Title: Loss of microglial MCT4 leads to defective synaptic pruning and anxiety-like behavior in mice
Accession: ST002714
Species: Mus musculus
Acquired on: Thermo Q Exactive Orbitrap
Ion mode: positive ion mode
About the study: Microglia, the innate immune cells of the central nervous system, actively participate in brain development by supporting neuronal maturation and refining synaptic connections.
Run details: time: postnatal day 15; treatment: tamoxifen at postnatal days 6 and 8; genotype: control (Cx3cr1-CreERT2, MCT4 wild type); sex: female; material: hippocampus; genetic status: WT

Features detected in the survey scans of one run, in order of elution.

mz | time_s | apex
84.508 | 185 | 3.7e4
74.071 | 185 | 3.2e4
628.196 | 185 | 1.3e4
84.506 | 185 | 8.2e3
144.976 | 185 | 7.2e3
760.514 | 185 | 4.6e3
87.399 | 185 | 4.6e3
89.841 | 185 | 4.4e3
101.068 | 185 | 3.8e3
86.059 | 185 | 3.0e3
90.177 | 185 | 3.0e3
510.784 | 185 | 2.9e3
110.522 | 185 | 5.1e3
732.609 | 185 | 4.0e3
93.057 | 185 | 3.3e3
397.311 | 185 | 2.2e3
508.304 | 185 | 1.9e3
81.045 | 186 | 1.1e5
140.082 | 186 | 6.1e4
110.020 | 186 | 5.6e4
85.040 | 186 | 4.4e4
74.071 | 186 | 2.7e4
71.061 | 186 | 1.9e4
95.060 | 186 | 1.8e4
179.093 | 186 | 1.6e4
117.066 | 186 | 9.3e3
98.071 | 186 | 8.5e3
114.074 | 186 | 5.1e3
127.087 | 186 | 3.5e3
720.555 | 186 | 2.4e3
752.560 | 186 | 2.1e3
230.140 | 186 | 2.0e3
101.071 | 186 | 6.2e5
153.139 | 186 | 9.9e4
84.045 | 186 | 4.6e4
84.058 | 186 | 1.7e4
663.454 | 186 | 9.5e3
399.326 | 186 | 6.1e3
84.731 | 186 | 4.1e3
680.481 | 186 | 4.1e3
83.280 | 186 | 2.6e3
89.953 | 186 | 2.2e3
125.084 | 186 | 2.2e3
227.010 | 186 | 2.1e3
84.395 | 186 | 2.0e3
737.578 | 186 | 2.0e3
171.094 | 187 | 1.9e3
81.988 | 188 | 4.4e3
84.911 | 188 | 3.8e3
213.983 | 188 | 2.7e3
104.107 | 188 | 7.8e4
79.990 | 188 | 4.1e4
122.925 | 188 | 3.5e4
86.097 | 188 | 2.8e4
102.091 | 188 | 2.0e4
342.337 | 188 | 1.1e4
106.951 | 188 | 8.2e3
152.022 | 188 | 8.0e3
124.923 | 188 | 5.5e3
206.886 | 188 | 5.1e3
122.547 | 188 | 4.2e3
296.295 | 188 | 4.1e3
102.034 | 188 | 3.2e3
118.123 | 188 | 2.7e3
146.981 | 189 | 4.5e5
365.321 | 189 | 6.6e3
356.202 | 189 | 4.7e3
342.862 | 189 | 2.9e3
551.632 | 189 | 2.5e3
783.070 | 189 | 1.9e3
798.542 | 189 | 3.9e4
103.955 | 189 | 3.0e4
770.511 | 189 | 1.5e4
820.527 | 189 | 1.5e4
274.874 | 189 | 1.2e4
258.900 | 189 | 9.6e3
848.556 | 189 | 9.4e3
359.241 | 189 | 7.8e3
796.527 | 189 | 7.3e3
375.215 | 189 | 6.9e3
354.319 | 189 | 5.6e3
824.559 | 189 | 5.5e3
290.848 | 189 | 5.5e3
410.848 | 189 | 4.9e3
846.542 | 189 | 4.6e3
510.784 | 189 | 3.8e3
418.749 | 189 | 3.4e3
275.278 | 189 | 2.9e3
276.872 | 189 | 2.6e3
90.176 | 189 | 2.4e3
153.139 | 190 | 1.2e5
84.508 | 190 | 4.3e4
381.316 | 190 | 2.8e4
199.181 | 190 | 6.0e3
290.269 | 190 | 5.9e3
89.841 | 190 | 4.8e3
81.505 | 190 | 4.7e3
84.284 | 190 | 4.6e3
84.731 | 190 | 4.3e3
101.067 | 190 | 4.0e3
